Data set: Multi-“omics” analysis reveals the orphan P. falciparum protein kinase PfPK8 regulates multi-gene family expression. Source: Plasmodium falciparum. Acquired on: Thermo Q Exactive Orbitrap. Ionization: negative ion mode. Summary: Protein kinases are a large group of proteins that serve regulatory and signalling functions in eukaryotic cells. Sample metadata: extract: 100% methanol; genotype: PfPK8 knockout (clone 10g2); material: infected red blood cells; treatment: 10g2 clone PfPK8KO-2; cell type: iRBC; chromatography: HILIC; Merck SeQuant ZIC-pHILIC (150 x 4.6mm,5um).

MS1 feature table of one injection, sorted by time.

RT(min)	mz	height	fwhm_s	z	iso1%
26.62	352.864	5.7e4	6	-	-
26.63	310.878	2.6e5	8	-	-
26.63	350.870	1.8e5	8	-	-
26.63	538.780	5.5e4	5	-	-
26.65	244.906	3.2e5	8	1	2
26.65	432.816	1.5e5	7	-	-
26.65	366.844	1.2e5	6	-	-
26.65	516.792	6.0e4	5	-	-
26.65	410.825	5.5e4	5	-	-
26.67	326.851	2.0e5	7	-	-
26.67	448.790	1.1e5	6	-	-
26.67	532.767	6.6e4	6	-	-
26.67	304.870	6.0e4	8	-	-
26.67	164.035	5.5e4	31	-	-
26.69	260.880	2.5e5	8	-	-
26.69	382.818	9.4e4	7	-	-
26.69	548.743	5.2e4	5	-	-
26.71	342.825	1.7e5	7	-	-
26.71	464.764	9.8e4	7	-	-
26.71	442.780	5.4e4	5	-	-
26.71	564.717	4.8e4	5	-	-
26.73	156.952	1.2e5	17	-	-
26.73	480.738	9.8e4	7	-	-
26.73	398.792	8.0e4	7	-	-
26.73	580.692	6.7e4	5	-	-
26.74	276.854	2.4e5	44	-	-
26.74	200.942	1.6e5	25	-	-
26.74	414.766	1.0e5	37	-	-
26.74	420.801	1.0e5	41	-	-
26.74	360.798	5.6e4	25	-	-
26.76	358.799	2.1e5	41	-	-
26.76	558.712	5.7e4	17	1	40
26.76	520.758	5.6e4	11	-	-
26.78	458.755	8.0e4	22	-	-
26.78	596.667	7.6e4	10	-	-
26.80	112.995	1.5e5	3	-	-
26.82	182.931	2.3e5	29	-	-
26.82	112.978	1.8e5	6	-	-
26.82	496.712	1.1e5	22	-	-
26.82	734.578	4.9e4	7	-	-
26.82	634.624	4.8e4	13	-	-
26.82	758.626	4.7e4	6	-	-
26.83	138.942	4.0e5	30	-	-
26.83	172.917	8.4e4	66	-	-
26.83	278.852	6.2e4	24	-	-
26.87	658.668	5.7e4	36	-	-
26.88	116.968	3.0e5	10	-	-
26.88	320.844	1.5e5	26	-	-
26.88	360.862	1.1e5	18	-	-
26.88	340.814	8.7e4	14	-	-
26.88	876.554	6.7e4	10	-	-
26.88	378.770	6.4e4	16	-	-
26.88	606.687	5.5e4	9	-	-
26.90	156.939	9.7e4	51	-	-
26.90	625.664	7.7e4	13	-	-
26.90	872.494	5.2e4	11	-	-
26.90	643.642	4.9e4	9	-	-
26.92	512.685	4.4e5	17	1	8
26.92	430.740	4.3e5	15	-	-
26.92	638.685	1.4e5	18	-	-
26.92	222.885	1.1e5	27	-	-
26.92	774.600	1.0e5	16	-	-
26.92	121.041	9.1e4	112	-	-
26.92	91.022	8.1e4	82	-	-
26.92	645.642	6.3e4	9	-	-
26.92	788.511	5.4e4	13	-	-
26.92	594.664	5.3e4	8	-	-
26.92	656.666	5.0e4	16	-	-
26.93	116.969	4.7e5	7	-	-
26.93	172.926	3.6e5	19	-	-
26.93	474.729	3.6e5	17	1	14
26.93	674.643	2.5e5	20	-	-
26.93	160.964	2.4e5	7	-	-
26.93	139.976	2.1e5	20	-	-
26.93	498.774	1.6e5	12	-	-
26.93	736.644	1.4e5	15	-	-
26.93	96.970	1.2e5	32	-	-
26.93	320.823	7.5e4	14	-	-
26.93	102.963	7.3e4	13	-	-
26.93	212.942	5.9e4	16	-	-
26.95	536.730	3.9e5	17	1	15
26.95	574.686	2.4e5	20	-	-
26.95	612.642	2.1e5	21	1	19
26.95	432.738	1.9e5	17	-	-
26.95	676.641	1.8e5	20	-	-
26.95	576.684	1.7e5	17	-	-
26.95	98.949	1.2e5	15	-	-
26.95	95.985	1.2e5	16	-	-
26.95	814.553	8.1e4	18	-	-
26.95	598.733	7.9e4	18	-	-
26.95	134.970	7.9e4	23	-	-
26.95	555.708	7.7e4	13	-	-
26.95	524.708	7.5e4	21	-	-
26.95	605.688	7.1e4	16	-	-
26.95	874.558	6.9e4	5	-	-
26.95	838.599	5.4e4	15	-	-
26.95	238.878	5.3e4	14	-	-
26.95	282.867	5.0e4	7	-	-
26.97	254.872	4.5e5	15	-	-
26.97	144.955	4.3e5	19	-	-
26.97	636.688	2.6e5	20	1	22
26.97	712.599	1.8e5	16	1	29
26.97	240.857	1.5e5	15	-	-
26.97	650.597	1.2e5	20	-	-
26.97	652.595	9.9e4	14	-	-
26.97	525.707	9.5e4	19	-	-
26.97	812.556	8.5e4	16	-	-
26.97	738.642	7.6e4	14	-	-
26.97	505.730	7.2e4	18	-	-
26.97	174.924	6.9e4	11	-	-
26.97	744.600	6.8e4	6	-	-
26.97	568.652	6.7e4	17	-	-
26.97	440.771	6.5e4	14	-	-
26.97	455.752	6.4e4	12	-	-
26.97	888.468	6.3e4	14	-	-
26.97	556.708	6.1e4	20	-	-
26.97	693.622	6.0e4	7	-	-
26.97	128.960	5.7e4	5	-	-
26.97	694.620	5.7e4	12	1	57
26.97	890.466	5.5e4	19	-	-
26.97	244.911	5.1e4	13	-	-
26.97	678.640	4.8e4	14	-	-
26.98	294.826	4.1e5	15	-	-
26.98	182.910	2.2e5	13	-	-
26.98	130.975	1.8e5	22	-	-
26.98	392.784	9.3e4	15	-	-
26.98	200.921	7.9e4	12	-	-
26.98	850.511	7.7e4	16	1	21
26.98	776.598	7.4e4	18	-	-
26.98	836.601	6.2e4	15	-	-
26.98	570.651	5.4e4	15	-	-
26.98	516.682	5.3e4	14	-	-
26.98	506.730	5.2e4	22	-	-
27.00	236.836	1.2e5	11	-	-
27.00	160.967	1.2e5	13	-	-
27.00	242.895	1.2e5	16	-	-
27.00	256.870	9.8e4	15	-	-
27.00	750.554	8.9e4	18	-	-
27.00	500.773	7.7e4	13	-	-
27.00	236.892	7.3e4	7	-	-
27.00	644.643	5.4e4	14	-	-
27.00	725.621	5.2e4	9	-	-
27.02	486.752	5.2e4	11	-	-
27.04	575.686	1.1e5	21	-	-
27.04	116.974	1.1e5	16	-	-
27.04	675.643	9.8e4	19	-	-
27.04	624.666	6.4e4	16	-	-
27.04	752.554	5.6e4	22	-	-
27.04	655.667	4.8e4	9	-	-
27.05	116.970	3.5e5	8	-	-
27.05	116.952	2.9e5	7	-	-
27.05	160.964	1.8e5	10	-	-
27.05	112.994	1.7e5	7	-	-
27.05	160.938	1.6e5	11	-	-
27.05	852.511	5.9e4	18	-	-
27.05	626.663	5.6e4	14	-	-
27.07	112.974	8.0e4	5	-	-
27.10	112.979	1.2e5	5	-	-
27.24	520.758	5.2e4	16	-	-
27.30	112.975	1.1e5	29	-	-
27.30	480.737	6.2e4	11	-	-
27.37	342.825	1.0e5	19	-	-
27.42	112.996	1.1e5	6	-	-
27.42	278.878	6.1e4	32	-	-
27.44	89.024	2.1e5	8	-	-
27.50	204.913	2.8e5	33	1	4
27.50	112.994	1.9e5	11	-	-
27.50	260.880	1.4e5	31	-	-
27.50	238.888	6.7e4	37	-	-
27.52	326.851	7.1e4	30	-	-
27.52	344.850	5.2e4	29	-	-
27.64	244.906	1.0e5	29	-	-
27.64	262.904	7.1e4	24	1	15
27.64	222.913	6.5e4	27	-	-
27.65	89.024	2.3e5	9	-	-
27.65	90.971	1.0e5	36	-	-
27.71	122.968	9.5e4	41	-	-
27.71	140.966	8.5e4	26	-	-
27.71	310.878	5.1e4	26	-	-
27.75	184.968	9.0e4	28	-	-
27.75	140.978	6.9e4	27	-	-
27.75	156.943	6.5e4	18	-	-
27.77	188.939	9.3e4	24	-	-
27.77	180.958	6.5e4	22	-	-
27.77	228.932	4.8e4	21	-	-
27.79	206.950	5.4e4	24	-	-
27.80	164.035	1.1e5	70	-	-
27.86	220.147	7.8e4	14	-	-
27.86	98.967	7.7e4	8	-	-
27.86	207.139	5.7e4	18	-	-
27.89	146.966	4.4e5	9	-	-
27.89	236.106	1.9e5	12	1	13
27.89	216.981	1.7e5	11	1	9
27.89	356.172	9.8e4	8	-	-
27.89	164.021	8.5e4	11	-	-
27.89	215.165	6.3e4	12	1	10
27.89	94.993	5.6e4	15	-	-
27.91	107.987	1.4e5	6	-	-
27.91	242.176	5.5e4	11	-	-
27.91	101.981	4.8e4	11	-	-
